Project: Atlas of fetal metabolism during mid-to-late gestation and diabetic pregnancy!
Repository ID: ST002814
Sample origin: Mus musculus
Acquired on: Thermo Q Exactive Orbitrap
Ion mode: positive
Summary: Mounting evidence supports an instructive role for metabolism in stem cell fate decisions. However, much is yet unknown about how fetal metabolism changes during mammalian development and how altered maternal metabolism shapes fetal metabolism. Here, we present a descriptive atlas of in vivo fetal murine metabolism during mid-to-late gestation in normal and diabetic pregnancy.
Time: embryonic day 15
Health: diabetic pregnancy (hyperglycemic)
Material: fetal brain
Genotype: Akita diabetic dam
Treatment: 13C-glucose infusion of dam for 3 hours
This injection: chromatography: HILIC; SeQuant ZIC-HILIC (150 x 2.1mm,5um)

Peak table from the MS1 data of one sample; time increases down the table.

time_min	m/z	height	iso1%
19.86	366.8201	1.1e4	-
19.86	422.7740	8.8e3	-
19.86	371.9872	7.7e3	-
19.86	235.9021	7.2e3	-
19.86	212.9109	5.7e3	-
19.91	218.8905	3.4e4	-
19.91	258.8831	1.6e4	-
19.91	211.9563	1.3e4	-
19.91	394.8440	1.1e4	-
19.91	220.8887	1.1e4	-
19.91	196.8775	1.1e4	-
19.91	235.9559	1.0e4	-
19.91	428.8201	9.2e3	-
19.91	244.8823	8.6e3	-
19.91	316.8667	8.5e3	-
19.91	200.9345	8.5e3	-
19.91	372.8616	7.7e3	-
19.91	328.8726	7.3e3	-
19.91	172.1689	4.2e3	-
19.98	234.8688	2.6e4	-
19.98	266.8644	2.4e4	-
19.98	156.9448	2.1e4	-
19.98	272.0317	1.7e4	-
19.98	300.8399	1.1e4	-
19.98	234.9217	1.1e4	-
19.98	328.8639	1.1e4	-
19.98	228.0058	6.9e3	-
19.98	244.9242	6.5e3	-
19.98	266.9059	5.9e3	-
19.98	306.8567	5.0e3	-
19.98	138.9434	4.1e3	-
19.98	384.2189	3.9e3	-
20.03	144.9269	2.2e5	-
20.03	184.9193	4.9e4	-
20.03	212.0127	4.9e4	-
20.03	202.9171	2.9e4	-
20.03	142.0260	2.5e4	-
20.03	178.9023	2.4e4	-
20.03	136.9457	2.2e4	-
20.03	289.9327	1.8e4	-
20.03	146.9250	1.5e4	-
20.03	219.9285	1.3e4	-
20.03	222.9162	1.2e4	-
20.03	158.9214	1.1e4	-
20.03	290.9165	9.2e3	-
20.03	454.8104	7.8e3	-
20.03	212.9401	7.6e3	-
20.03	278.9109	6.1e3	-
20.03	322.9008	5.0e3	-
20.03	159.1011	4.7e3	-
20.03	201.1228	4.3e3	-
20.03	200.2002	3.7e3	-
20.09	209.0680	6.6e4	10
20.09	218.8948	2.8e4	-
20.09	242.9092	1.3e4	-
20.09	284.8658	1.3e4	-
20.09	312.8985	1.3e4	-
20.09	356.8880	1.1e4	-
20.09	390.8755	1.0e4	-
20.09	180.9034	9.7e3	-
20.09	434.8659	9.6e3	-
20.09	367.9096	8.1e3	-
20.09	204.9147	7.5e3	-
20.09	312.8901	6.6e3	-
20.09	218.0413	5.7e3	-
20.09	152.9232	5.4e3	-
20.09	356.0136	4.9e3	-
20.09	313.9324	4.4e3	-
20.15	378.8715	1.2e4	-
20.15	438.8367	1.2e4	-
20.21	250.8905	1.2e4	-
20.21	212.1347	1.1e4	-
20.21	308.8805	7.8e3	-
20.21	300.1931	5.8e3	-
20.21	185.1531	4.7e3	-
20.33	250.9321	5.1e3	-
20.33	104.0590	4.1e3	-
20.39	212.0613	6.4e4	-
20.39	206.9429	8.0e3	-
20.39	296.9164	6.9e3	-
20.39	200.1637	4.6e3	-
20.39	299.3040	4.5e3	-
20.39	180.1012	4.4e3	-
20.44	164.0662	1.4e5	-
20.44	168.9454	4.2e4	-
20.44	180.0437	3.9e4	-
20.44	297.9586	3.8e4	-
20.44	296.9246	2.9e4	-
20.44	140.9709	2.4e4	-
20.44	142.9475	2.0e4	-
20.44	218.9476	2.0e4	-
20.44	162.0699	1.7e4	-
20.44	228.9498	1.2e4	-
20.44	125.0376	1.2e4	-
20.44	164.9294	1.2e4	-
20.44	124.0408	1.1e4	-
20.44	406.8855	1.0e4	-
20.44	144.0424	8.8e3	-
20.44	437.8963	8.2e3	-
20.44	117.0657	7.6e3	-
20.44	306.9269	7.3e3	-
20.44	280.9824	6.9e3	-
20.44	321.9112	6.9e3	-
20.44	180.9634	6.7e3	-
20.44	292.9066	6.2e3	-
20.44	106.9715	5.8e3	-
20.44	258.9274	5.8e3	-
20.44	179.0098	5.6e3	-
20.44	143.0697	5.5e3	-
20.44	220.9242	5.1e3	-
20.44	204.1588	5.0e3	-
20.44	275.9768	5.0e3	-
20.44	284.2933	4.9e3	-
20.44	458.8831	4.9e3	-
20.44	223.9790	4.9e3	-
20.44	421.3198	4.4e3	-
20.44	100.0394	4.3e3	-
20.44	264.9325	4.2e3	-
20.44	112.0505	4.1e3	-
20.50	212.1258	5.8e4	9
20.50	161.9981	4.9e3	-
20.50	149.0592	3.9e3	-
20.56	198.9609	7.1e3	-
20.56	151.0860	4.3e3	-
20.62	212.0804	1.9e4	-
20.62	187.9442	6.7e3	-
20.62	223.9533	5.5e3	-
20.62	187.1321	4.4e3	-
20.67	362.8960	9.9e3	-
20.73	212.1167	1.4e4	-
20.73	196.9661	1.2e4	-
20.73	253.1462	4.0e3	-
20.79	340.9141	1.9e4	-
20.79	212.0510	1.6e4	-
20.79	300.9217	1.3e4	-
20.79	216.0471	1.2e4	-
20.79	278.9266	5.7e3	-
20.79	298.9204	4.4e3	-
20.85	185.1530	4.6e3	-
20.85	288.1943	3.6e3	-
20.90	384.9035	6.9e3	-
20.90	187.0957	5.7e3	-
20.90	129.0906	5.0e3	-
20.90	274.9349	4.9e3	-
20.90	335.9052	4.8e3	-
20.90	316.9895	4.4e3	-
20.96	257.1515	1.7e4	-
20.96	155.9895	7.5e3	-
20.96	217.9489	6.2e3	-
20.96	88.0580	5.1e3	-
20.96	271.0890	4.9e3	-
20.96	341.9362	4.5e3	-
21.02	212.0619	6.3e4	-
21.02	198.0002	3.2e4	-
21.02	156.0021	1.1e4	-
21.02	262.9370	7.6e3	-
21.02	275.9555	5.0e3	-
21.02	223.9790	4.3e3	-
21.08	259.9616	5.2e3	-
21.08	143.0103	4.3e3	-
21.08	312.9985	4.2e3	-
21.08	103.0866	4.0e3	-
21.08	214.9383	3.9e3	-
21.14	219.9819	3.3e4	-
21.14	304.9857	4.5e3	-
21.14	204.1589	4.3e3	-
21.20	212.0144	4.4e4	-
21.20	184.9606	9.0e3	-
21.20	81.0173	7.6e3	-
21.20	423.1808	5.4e3	-
21.20	118.0521	4.4e3	-
21.26	212.1769	5.3e4	-
21.26	102.0130	8.2e3	-
21.26	201.1588	4.5e3	-
21.26	186.0447	4.4e3	-
21.31	422.8620	1.1e4	-
21.31	240.0470	6.9e3	-
21.31	118.0054	6.9e3	-
21.31	538.8368	6.4e3	-
21.31	212.0682	5.7e3	-
21.37	197.0161	8.1e4	-
21.37	212.0617	6.0e4	-
21.37	195.9821	3.5e4	-
21.37	163.0287	2.4e4	-
21.37	145.0183	2.4e4	-
21.37	199.9952	1.9e4	-
21.37	257.9662	6.5e3	-
21.37	217.0810	4.4e3	-
21.37	338.8929	4.3e3	-
21.37	174.0754	4.2e3	-
21.37	253.1462	4.0e3	-
21.43	215.1015	8.1e3	-
21.43	161.0495	4.6e3	-
21.49	274.9581	7.9e3	-
21.49	203.0056	7.1e3	-
21.49	282.9238	6.8e3	-
21.49	165.0698	5.9e3	-
21.49	445.0530	3.9e3	-
21.55	212.1385	1.5e4	-
21.55	212.0531	1.5e4	-
21.55	212.0683	7.5e3	-
21.55	260.9110	6.2e3	-
21.55	176.1274	4.4e3	-
21.55	116.1068	4.2e3	-
21.60	218.9833	5.6e3	-
21.66	165.0668	1.4e4	-
21.66	419.9132	7.7e3	-
21.66	341.9362	5.1e3	-
21.66	159.1010	4.8e3	-
21.66	127.0750	4.3e3	-
21.66	198.0158	4.2e3	-
21.72	141.0503	4.8e4	-
21.72	281.9692	5.6e3	-
21.72	125.0191	5.3e3	-
21.72	121.9728	4.7e3	-
21.72	100.0394	4.0e3	-
21.78	212.1748	5.5e4	-
21.78	325.9590	8.1e3	-
21.78	375.9234	5.8e3	-
21.78	188.0911	5.4e3	-
21.83	139.0174	1.5e5	-
21.83	119.0393	1.3e5	-
21.83	121.0186	3.0e4	-
21.83	142.0050	2.4e4	-
21.83	120.0234	1.7e4	-
21.83	359.9202	9.3e3	-
21.83	118.0497	6.1e3	-
21.83	260.9420	4.5e3	-
21.83	415.9140	4.5e3	-
21.83	111.0804	4.4e3	-
21.83	294.0546	4.4e3	-
21.83	298.9204	4.0e3	-
21.83	297.9465	3.8e3	-
21.89	212.0628	5.4e4	-
21.89	174.0127	8.0e3	-
21.89	294.0238	7.7e3	-
21.89	116.0017	6.4e3	-
21.89	82.0140	5.6e3	-
21.89	99.0554	5.3e3	-
21.89	199.0136	4.4e3	-
21.89	299.3041	4.2e3	-
21.95	273.9587	6.2e4	-
21.95	168.0431	1.2e4	-
21.95	180.0021	8.9e3	-
21.95	203.9928	8.3e3	-
21.95	129.0655	6.3e3	-
21.95	164.0240	5.7e3	-
21.95	187.1070	5.3e3	-
21.95	217.0811	5.1e3	-
21.95	419.8901	4.5e3	-
21.95	141.0652	4.2e3	-
21.95	104.0820	4.1e3	-
22.01	250.9930	3.8e4	-
22.01	274.9426	1.9e4	-
22.01	215.9726	1.4e4	-
22.01	199.9792	9.3e3	-
22.01	360.9006	6.7e3	-
22.01	225.1220	6.0e3	-
22.01	118.0521	5.0e3	-
22.01	216.1586	4.2e3	-
22.01	316.9895	3.7e3	-
22.01	306.1796	3.4e3	-
22.06	135.0662	4.6e4	-
22.06	247.9818	1.4e4	-
22.06	95.0397	1.4e4	-
22.06	403.9358	8.3e3	-
22.06	222.9454	8.1e3	-
22.06	219.9703	6.6e3	-
22.06	84.0447	5.1e3	-
22.06	335.9050	4.7e3	-
22.06	145.0853	4.6e3	-
22.06	206.1382	4.6e3	-
22.06	286.1998	4.3e3	-
22.06	304.9535	4.2e3	-
22.12	212.1778	4.2e4	-
22.12	140.9966	1.8e4	-
22.12	138.0700	6.8e3	-
22.12	180.0859	6.2e3	-
22.12	299.9548	4.7e3	-
22.12	175.1070	3.9e3	-
22.12	118.1201	3.5e3	-
22.18	260.9964	9.0e3	-
22.18	159.0070	7.6e3	-
22.18	342.2005	3.9e3	-
22.24	173.0163	3.0e4	-
22.24	274.9926	2.8e4	-
22.24	251.9769	2.2e4	-
22.24	157.0279	1.5e4	-
22.24	162.0447	1.4e4	-
22.24	178.9680	1.4e4	-
22.24	167.0461	1.1e4	-
22.24	223.0495	7.0e3	-
22.24	140.0207	6.8e3	-
22.24	217.0060	5.4e3	-
22.24	191.0267	5.0e3	-
22.24	104.0590	4.1e3	-
22.24	153.9572	4.1e3	-
22.24	115.0945	3.9e3	-
22.24	184.0560	3.8e3	-
22.29	195.9764	1.7e4	-
22.29	233.9666	1.7e4	-
22.29	269.0032	1.7e4	-
22.29	96.9574	1.5e4	-
22.29	139.0288	1.4e4	-
22.29	282.9717	1.4e4	-
22.29	337.9387	9.2e3	-
22.29	212.1195	8.4e3	-
22.29	188.0237	6.4e3	-
22.29	437.9228	6.3e3	-
22.29	183.0973	5.8e3	-
22.29	288.1943	4.7e3	-
22.29	154.0855	4.4e3	-
22.29	186.0354	4.1e3	-
22.29	262.1231	3.7e3	-
22.35	174.0003	2.7e4	-
22.35	143.0479	7.8e3	-
22.35	143.0297	7.5e3	-
22.35	245.0188	6.9e3	-
22.35	129.0906	4.6e3	-
22.35	183.0265	4.3e3	-
22.35	199.0135	4.3e3	-
22.41	263.9594	5.0e3	-
22.41	284.9866	4.9e3	-
22.41	284.2932	3.9e3	-
22.47	142.0513	6.5e3	-
22.47	240.9969	5.3e3	-
22.52	212.0505	1.6e4	-
22.52	197.0082	1.3e4	-
22.58	166.0455	8.2e4	-
22.58	182.0229	6.5e4	-
22.58	124.0965	2.9e4	-
22.58	239.9630	1.3e4	-
22.58	261.9448	8.2e3	-
22.58	100.0244	5.1e3	-
22.64	137.9833	4.6e4	-
22.64	120.9720	4.1e4	-
22.64	212.0104	4.0e4	-
22.64	122.0060	4.0e4	-
22.64	162.9284	3.8e4	-
22.64	136.9493	2.1e4	-
22.64	290.0332	1.9e4	-
22.64	291.0672	1.9e4	-
22.64	275.0897	1.9e4	-
22.64	304.9353	8.2e3	-
22.64	200.9313	7.8e3	-
22.64	223.9851	7.3e3	-
22.64	188.9408	6.5e3	-
22.64	174.0754	4.0e3	-
22.70	212.1026	5.6e4	-
22.70	202.9209	4.8e4	-
22.70	186.9433	4.7e4	-
22.70	203.9549	3.2e4	-
22.70	274.0556	2.3e4	-
22.70	226.9354	1.7e4	-
22.70	163.0322	1.7e4	-
22.70	212.1379	1.5e4	-
22.70	268.8921	1.4e4	-
22.70	356.0041	1.1e4	-
22.70	198.0962	1.0e4	-
22.75	128.9531	8.9e4	-
22.75	212.0633	6.6e4	-
22.75	212.1772	5.8e4	-
22.75	212.0326	1.9e4	-
22.75	126.0522	1.5e4	-
22.75	296.0501	1.3e4	-
22.75	166.9743	1.2e4	-
22.75	202.0677	1.1e4	-
22.75	234.9170	9.8e3	-
22.81	214.0982	7.4e4	-
22.81	212.1047	7.0e4	-
22.81	212.0858	6.0e4	-
22.81	256.0577	4.2e4	-
22.81	212.0805	3.4e4	-
22.81	374.9015	2.6e4	-
22.81	212.1142	2.3e4	-
22.81	418.8912	2.1e4	-
22.81	212.0693	2.0e4	-
22.81	452.8793	1.7e4	-
22.81	173.1278	1.4e4	-
22.81	482.4027	1.4e4	-
22.81	424.3609	1.1e4	-
22.81	150.0755	9.0e3	-
22.86	212.1270	8.7e4	7
22.86	212.0594	7.6e4	-
22.86	212.0835	7.2e4	-
22.86	304.2467	4.2e4	-
22.86	351.9356	3.8e4	-
22.86	346.9802	3.5e4	-
22.86	258.2052	2.7e4	-
22.86	375.9355	2.4e4	-
22.86	378.8987	2.1e4	-
22.86	394.3509	1.9e4	-
22.86	286.2729	1.7e4	-
22.86	306.2987	1.6e4	-
22.86	328.2003	1.6e4	-
22.86	212.0522	1.6e4	-
22.86	212.1107	1.5e4	-
22.86	318.9373	1.4e4	-
22.86	299.2567	1.4e4	-
22.86	293.2208	1.2e4	-
